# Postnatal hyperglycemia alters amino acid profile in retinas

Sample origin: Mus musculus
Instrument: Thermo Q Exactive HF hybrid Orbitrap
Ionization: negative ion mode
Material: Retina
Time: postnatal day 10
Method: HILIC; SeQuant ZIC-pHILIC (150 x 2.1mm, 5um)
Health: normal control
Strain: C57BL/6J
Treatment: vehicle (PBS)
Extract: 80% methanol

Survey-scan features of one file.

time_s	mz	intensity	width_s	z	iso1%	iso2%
165	217.967	1.9e4	8	-	-	-
165	118.917	1.6e4	10	-	-	-
167	215.970	5.1e4	11	-	-	-
167	299.026	2.7e4	25	-	-	-
167	212.074	1.7e4	11	-	-	-
168	241.144	3.3e4	19	-	-	-
168	296.132	2.6e4	14	-	-	-
168	619.289	2.5e4	16	-	-	-
168	253.144	2.4e4	23	-	-	-
168	211.133	1.8e4	17	-	-	-
168	193.099	1.8e4	7	-	-	-
170	239.158	9.1e4	16	1	18	-
170	480.309	7.4e4	20	1	25	-
170	227.070	5.6e4	6	-	-	-
170	230.996	5.5e4	9	-	-	-
170	169.122	4.4e4	11	-	-	-
170	213.149	2.9e4	16	-	-	-
170	599.320	2.9e4	17	-	-	-
170	351.217	2.4e4	14	-	-	-
170	229.144	2.0e4	16	-	-	-
170	584.357	1.9e4	20	-	-	-
170	147.055	1.6e4	27	-	-	-
171	270.116	1.0e5	11	1	14	-
171	329.190	9.0e4	12	1	16	-
171	500.278	7.0e4	17	1	25	-
171	187.133	5.2e4	11	-	-	-
171	298.144	3.2e4	16	-	-	-
171	163.112	2.9e4	17	-	-	-
171	196.024	2.4e4	9	-	-	-
171	478.294	2.2e4	15	-	-	-
171	153.091	2.0e4	14	-	-	-
171	134.864	1.9e4	59	-	-	-
171	185.046	1.8e4	19	-	-	-
171	148.025	1.6e4	18	-	-	-
171	91.005	1.5e4	35	-	-	-
173	155.107	4.4e4	14	-	-	-
173	215.093	3.7e4	17	-	-	-
173	132.867	3.2e4	56	-	-	-
173	167.037	1.9e4	12	-	-	-
173	257.967	1.8e4	14	-	-	-
175	179.070	2.4e4	15	-	-	-
175	153.018	2.4e4	8	-	-	-
175	155.013	2.3e4	8	-	-	-
175	166.039	2.2e4	13	-	-	-
175	258.116	1.9e4	13	-	-	-
176	94.996	1.4e5	11	-	-	-
176	185.111	1.3e5	14	1	11	-
176	221.081	8.0e4	11	-	-	-
176	177.091	3.7e4	12	-	-	-
176	199.133	1.8e4	27	-	-	-
176	174.024	1.5e4	8	-	-	-
178	173.117	6.6e4	10	-	-	-
178	256.101	5.3e4	18	-	-	-
178	202.090	4.1e4	9	-	-	-
178	201.112	3.5e4	23	-	-	-
178	452.278	3.4e4	19	-	-	-
178	305.118	3.3e4	16	-	-	-
178	202.053	3.0e4	10	-	-	-
178	315.174	1.6e4	10	-	-	-
179	211.144	1.3e5	11	1	11	-
179	556.325	6.1e4	16	1	28	-
179	165.055	2.3e4	10	-	-	-
181	182.008	1.5e5	11	-	-	-
181	198.070	6.4e4	8	-	-	-
181	156.059	2.0e4	8	-	-	-
181	427.172	1.6e4	12	-	-	-
182	353.233	3.9e4	12	-	-	-
183	141.091	3.7e4	15	-	-	-
183	170.984	1.6e4	8	-	-	-
186	242.175	9.2e4	9	1	12	-
186	171.095	5.6e4	12	-	-	-
186	185.117	3.5e4	25	-	-	-
186	119.993	1.9e4	12	-	-	-
187	237.113	2.4e4	9	-	-	-
188	225.007	6.1e4	9	-	-	-
188	207.102	3.1e4	9	-	-	-
190	159.102	9.6e4	9	-	-	-
190	188.074	8.1e4	8	-	-	-
190	227.071	4.7e4	10	-	-	-
190	121.028	3.7e4	58	-	-	-
190	107.933	3.6e4	24	-	-	-
190	178.086	2.4e4	8	-	-	-
190	514.284	2.2e4	9	-	-	-
190	400.191	2.0e4	8	-	-	-
190	159.083	1.5e4	10	-	-	-
191	917.479	6.4e4	14	2	109	-
191	74.990	4.2e4	58	-	-	-
191	246.113	2.9e4	8	-	-	-
191	184.967	2.8e4	12	-	-	-
191	170.996	2.7e4	19	-	-	-
191	182.092	2.5e4	8	-	-	-
191	213.112	1.6e4	17	-	-	-
191	243.171	1.6e4	5	-	-	-
192	145.086	9.8e4	7	-	-	-
192	188.038	8.9e4	11	-	-	-
192	369.228	5.5e4	11	-	-	-
192	250.036	1.5e4	13	-	-	-
194	185.082	4.1e4	7	-	-	-
195	207.011	1.3e5	7	-	-	-
195	171.102	1.2e5	20	-	-	-
195	253.010	8.0e4	7	-	-	-
196	237.124	1.5e5	55	-	-	-
196	157.086	9.3e4	7	-	-	-
198	206.081	8.3e4	6	-	-	-
198	283.118	7.9e4	4	-	-	-
199	80.011	1.1e5	33	-	-	-
199	905.070	1.0e5	14	-	-	-
199	100.564	7.5e4	13	-	-	-
201	112.652	1.1e5	16	-	-	-
201	628.521	1.0e5	11	-	-	-
201	461.769	1.0e5	13	-	-	-
201	115.444	9.5e4	16	-	-	-
201	124.000	6.5e4	22	-	-	-
201	88.386	6.5e4	13	-	-	-
201	78.294	5.3e4	16	-	-	-
202	279.344	7.8e4	14	-	-	-
202	100.565	7.0e4	10	-	-	-
202	199.006	4.5e4	18	-	-	-
202	69.836	4.3e4	19	-	-	-
202	87.008	4.2e4	12	-	-	-
202	88.387	4.1e4	10	-	-	-
204	186.999	8.9e4	16	-	-	-
204	226.268	8.1e4	12	-	-	-
204	353.543	7.8e4	17	-	-	-
204	133.887	6.9e4	17	-	-	-
204	69.836	4.0e4	17	-	-	-
205	113.067	1.3e5	16	-	-	-
205	166.956	1.0e5	129	-	-	-
205	176.989	8.2e4	16	-	-	-
205	112.905	6.0e4	17	-	-	-
205	68.963	5.3e4	11	-	-	-
205	175.026	5.2e4	18	-	-	-
205	86.024	4.3e4	176	-	-	-
205	69.015	3.2e4	14	-	-	-
207	169.097	1.2e5	49	-	-	-
207	113.317	8.5e4	7	-	-	-
207	206.046	6.2e4	56	-	-	-
207	156.942	4.6e4	9	-	-	-
208	222.026	1.1e5	23	-	-	-
208	279.346	5.2e4	5	-	-	-
208	199.169	4.5e4	6	-	-	-
208	98.966	3.4e4	12	-	-	-
209	187.001	5.4e4	5	-	-	-
209	171.138	4.5e4	80	-	-	-
211	107.024	1.1e5	5	-	-	-
211	122.966	1.1e5	141	-	-	-
211	200.093	7.4e4	8	-	-	-
211	204.088	7.4e4	5	-	-	-
212	250.036	4.2e4	28	-	-	-
212	199.075	4.0e4	9	-	-	-
213	185.081	2.5e4	8	-	-	-
213	268.924	1.7e4	33	-	-	-
214	93.018	4.4e4	10	-	-	-
216	145.982	3.2e4	10	-	-	-
216	165.055	2.6e4	12	-	-	-
216	227.201	2.6e4	20	-	-	-
216	113.023	2.3e4	5	-	-	-
216	174.055	1.6e4	5	-	-	-
217	215.009	6.3e4	152	-	-	-
217	220.064	5.1e4	45	-	-	-
217	216.080	2.8e4	11	-	-	-
217	146.965	2.7e4	16	-	-	-
217	242.006	2.4e4	7	-	-	-
217	820.571	2.2e4	13	-	-	-
217	178.053	2.2e4	17	-	-	-
217	222.844	2.2e4	7	-	-	-
217	790.540	1.6e4	17	-	-	-
218	131.070	9.8e4	33	-	-	-
218	334.896	2.9e4	70	-	-	-
218	222.914	2.6e4	17	-	-	-
218	234.076	2.5e4	37	-	-	-
218	105.996	2.0e4	12	-	-	-
218	91.038	1.6e4	12	-	-	-
220	93.018	5.0e4	213	-	-	-
220	91.006	1.7e4	13	-	-	-
221	91.036	2.2e4	19	-	-	-
221	282.110	1.5e4	8	-	-	-
222	166.977	4.3e4	15	-	-	-
224	92.020	7.6e4	223	1	9	-
225	91.005	2.2e4	44	-	-	-
225	246.991	1.6e4	11	-	-	-
228	172.990	1.5e5	12	1	6	-
233	94.963	1.8e4	55	-	-	-
235	107.015	2.0e4	59	-	-	-
236	146.054	2.9e4	90	-	-	-
236	143.035	1.8e4	11	-	-	-
237	161.046	7.1e4	89	-	-	-
237	180.077	1.6e4	29	-	-	-
237	214.109	1.6e4	34	-	-	-
239	139.006	3.1e4	18	-	-	-
240	161.082	6.7e4	42	-	-	-
240	112.963	4.7e4	18	-	-	-
240	128.016	4.7e4	36	-	-	-
240	185.082	4.3e4	25	-	-	-
242	296.082	8.0e4	27	1	15	-
242	152.037	3.2e4	23	-	-	-
242	359.078	2.1e4	26	-	-	-
242	180.015	1.6e4	26	-	-	-
243	98.948	9.1e4	8	-	-	-
244	198.078	9.3e4	88	1	11	-
244	108.055	5.5e4	94	-	-	-
244	135.055	4.2e4	72	-	-	-
244	174.066	3.2e4	31	-	-	-
244	239.104	3.0e4	31	-	-	-
244	255.099	2.8e4	22	-	-	-
244	188.093	2.5e4	18	-	-	-
244	119.035	2.5e4	14	-	-	-
244	143.035	2.4e4	6	-	-	-
244	142.040	2.2e4	19	-	-	-
244	251.104	2.0e4	34	-	-	-
244	197.057	1.9e4	7	-	-	-
244	226.084	1.7e4	33	-	-	-
244	207.088	1.7e4	79	-	-	-
244	147.030	1.6e4	27	-	-	-
246	106.060	7.7e4	10	-	-	-
246	135.030	4.5e4	74	-	-	-
246	214.073	4.0e4	89	-	-	-
246	228.088	3.9e4	31	-	-	-
246	110.043	3.8e4	72	-	-	-
246	119.060	3.8e4	89	-	-	-
246	203.093	3.5e4	81	-	-	-
246	187.073	3.2e4	79	-	-	-
246	108.032	2.8e4	89	-	-	-
246	158.071	2.7e4	80	-	-	-
246	156.056	2.4e4	22	-	-	-
246	154.061	2.2e4	83	-	-	-
246	89.013	1.8e4	33	-	-	-
246	134.054	1.8e4	85	-	-	-
246	178.061	1.7e4	85	-	-	-
246	94.003	1.6e4	61	-	-	-
246	179.056	1.6e4	18	-	-	-
247	194.868	3.4e4	30	-	-	-
247	154.997	2.4e4	17	-	-	-
247	135.049	1.9e4	29	-	-	-
247	164.037	1.8e4	33	-	-	-
248	116.933	8.3e4	160	-	-	-
256	162.902	1.1e5	13	-	-	-
256	191.057	3.7e4	53	-	-	-
258	164.899	6.3e4	13	-	-	-
259	149.027	2.5e4	32	-	-	-
262	122.032	1.6e4	31	-	-	-
263	121.015	3.2e4	13	-	-	-
265	304.078	8.4e4	28	-	-	-
265	263.064	2.7e4	22	-	-	-
266	161.082	4.4e4	16	-	-	-
266	183.067	3.1e4	45	-	-	-
266	179.056	2.0e4	16	-	-	-
266	122.071	1.8e4	85	-	-	-
267	121.063	3.5e4	12	-	-	-
267	146.035	3.1e4	45	-	-	-
267	277.059	2.2e4	24	-	-	-
267	122.036	1.9e4	25	-	-	-
267	325.065	1.8e4	28	-	-	-
267	150.030	1.8e4	87	-	-	-
267	257.115	1.7e4	57	-	-	-
267	141.066	1.7e4	80	-	-	-
267	96.008	1.7e4	44	-	-	-
269	106.059	5.6e4	34	-	-	-
269	107.055	2.0e4	50	-	-	-
271	121.016	2.5e4	8	-	-	-
274	114.018	1.7e4	85	-	-	-
276	143.035	1.8e4	27	-	-	-
276	179.056	1.6e4	18	-	-	-
278	106.020	5.7e4	5	-	-	-
279	137.071	1.5e4	56	-	-	-
280	126.055	1.9e4	41	-	-	-
282	99.008	7.9e4	31	-	-	-
282	203.049	5.3e4	35	-	-	-
282	176.038	4.6e4	33	-	-	-
282	84.027	1.7e4	78	-	-	-
283	150.034	2.4e4	29	-	-	-
283	174.022	2.3e4	32	-	-	-
284	162.004	4.1e4	55	-	-	-
284	133.040	2.8e4	56	-	-	-
284	240.100	1.6e4	72	-	-	-
285	210.007	3.8e4	23	-	-	-
285	124.990	3.8e4	15	-	-	-
285	276.931	2.0e4	122	-	-	-
285	153.980	1.6e4	16	-	-	-
285	319.993	1.6e4	26	-	-	-
287	168.009	2.3e4	31	-	-	-
288	105.045	1.5e5	87	-	-	-
288	177.077	1.5e5	87	-	-	-
288	175.061	1.4e5	56	-	-	-
288	81.045	1.4e5	124	-	-	-
288	111.055	1.3e5	78	-	-	-
288	149.046	1.2e5	87	-	-	-
288	108.019	1.1e5	48	-	-	-
288	95.024	1.1e5	41	-	-	-
288	97.040	1.1e5	61	-	-	-
288	189.077	1.0e5	87	1	11	-
288	173.082	9.8e4	87	-	-	-
288	68.013	9.3e4	33	-	-	-
288	82.029	9.2e4	79	-	-	-
288	90.009	9.0e4	23	-	-	-
288	134.071	9.0e4	80	-	-	-
288	202.072	7.8e4	56	-	-	-
288	144.056	7.3e4	87	-	-	-
288	165.077	7.2e4	79	-	-	-
288	106.020	7.2e4	20	-	-	-
288	160.062	6.8e4	56	-	-	-
288	135.066	6.5e4	49	-	-	-
288	184.062	6.5e4	35	-	-	-
288	187.062	6.0e4	37	-	-	-
288	161.082	5.9e4	30	-	-	-
288	162.077	5.9e4	87	-	-	-
288	96.056	5.8e4	89	-	-	-
288	248.078	5.4e4	21	1	11	17
288	204.088	5.3e4	88	-	-	-
288	191.093	5.1e4	82	-	-	-
288	113.034	5.1e4	25	-	-	-
288	210.078	4.9e4	88	-	-	-
288	148.062	4.7e4	45	-	-	-
288	160.050	4.7e4	44	-	-	-
288	137.046	4.3e4	34	-	-	-
288	117.019	4.2e4	45	-	-	-
288	201.077	4.1e4	44	-	-	-
288	173.046	4.1e4	33	-	-	-
288	185.082	4.1e4	37	-	-	-
288	104.024	4.0e4	13	-	-	-
288	151.061	3.9e4	87	-	-	-
288	166.061	3.5e4	88	-	-	-
288	199.073	3.4e4	80	-	-	-
288	211.073	3.3e4	56	-	-	-
288	196.062	3.3e4	39	-	-	-
288	152.045	3.2e4	89	-	-	-
288	147.030	3.2e4	35	-	-	-
288	93.008	3.1e4	61	-	-	-
288	227.104	2.9e4	49	-	-	-
288	188.093	2.8e4	36	-	-	-
288	176.057	2.8e4	56	-	-	-
288	123.066	2.7e4	37	-	-	-
288	80.024	2.7e4	34	-	-	-
288	119.024	2.6e4	37	-	-	-
288	169.051	2.5e4	34	-	-	-
288	94.029	2.5e4	26	-	-	-
288	189.088	2.5e4	54	-	-	-
288	146.046	2.4e4	16	-	-	-
288	107.015	2.4e4	27	-	-	-
288	100.039	2.4e4	199	-	-	-
288	119.035	2.3e4	37	-	-	-
288	231.099	2.2e4	46	-	-	-
288	155.035	2.2e4	13	-	-	-
288	223.073	2.2e4	37	-	-	-
288	143.035	2.2e4	11	-	-	-
288	159.030	2.1e4	27	-	-	-
288	164.045	2.0e4	91	-	-	-
288	134.059	2.0e4	80	-	-	-
288	149.082	2.0e4	19	-	-	-
288	94.040	2.0e4	79	-	-	-
288	217.083	2.0e4	48	-	-	-
288	170.046	1.9e4	34	-	-	-
288	205.072	1.9e4	42	-	-	-
288	139.061	1.8e4	87	-	-	-
288	179.057	1.8e4	11	-	-	-
288	226.073	1.8e4	8	-	-	-
288	242.104	1.8e4	44	-	-	-
288	224.093	1.8e4	42	-	-	-
288	199.062	1.7e4	30	-	-	-
288	192.088	1.7e4	95	-	-	-
288	117.045	1.6e4	20	-	-	-
288	181.072	1.6e4	50	-	-	-
288	179.093	1.6e4	54	-	-	-
288	125.071	1.6e4	86	-	-	-
288	172.070	1.5e4	57	-	-	-
293	306.155	2.5e4	36	-	-	-
293	135.030	2.5e4	28	-	-	-
293	94.963	1.9e4	20	-	-	-
293	107.015	1.7e4	7	-	-	-
295	129.054	1.3e5	35	-	-	-
296	237.091	1.9e4	24	-	-	-
296	112.963	1.7e4	20	-	-	-
303	106.060	5.0e4	32	-	-	-
303	121.028	3.5e4	49	-	-	-
303	258.921	2.1e4	122	-	-	-
304	146.060	8.3e4	23	-	-	-
304	184.967	5.9e4	99	-	-	-
304	154.946	3.0e4	87	-	-	-
304	224.038	2.7e4	25	-	-	-
304	232.924	2.4e4	58	-	-	-
304	206.949	2.1e4	22	-	-	-
304	168.998	2.0e4	20	-	-	-
304	239.139	2.0e4	168	-	-	-
304	220.935	1.9e4	130	-	-	-
304	140.977	1.8e4	47	-	-	-
304	94.996	1.6e4	32	-	-	-
304	204.033	1.5e4	26	-	-	-
306	85.028	6.9e4	35	-	-	-
306	134.972	2.4e4	119	-	-	-
307	298.913	2.6e4	121	-	-	-
307	174.954	1.8e4	52	-	-	-
308	137.034	7.1e4	24	-	-	-
310	185.082	2.2e4	12	-	-	-
311	91.005	1.5e4	128	-	-	-
313	362.066	3.3e4	15	-	-	-
314	177.022	1.0e5	23	-	-	-
315	290.063	9.4e4	21	1	11	-
315	249.049	3.6e4	17	-	-	-
315	289.041	2.0e4	18	-	-	-
317	103.998	9.9e4	301	-	-	-
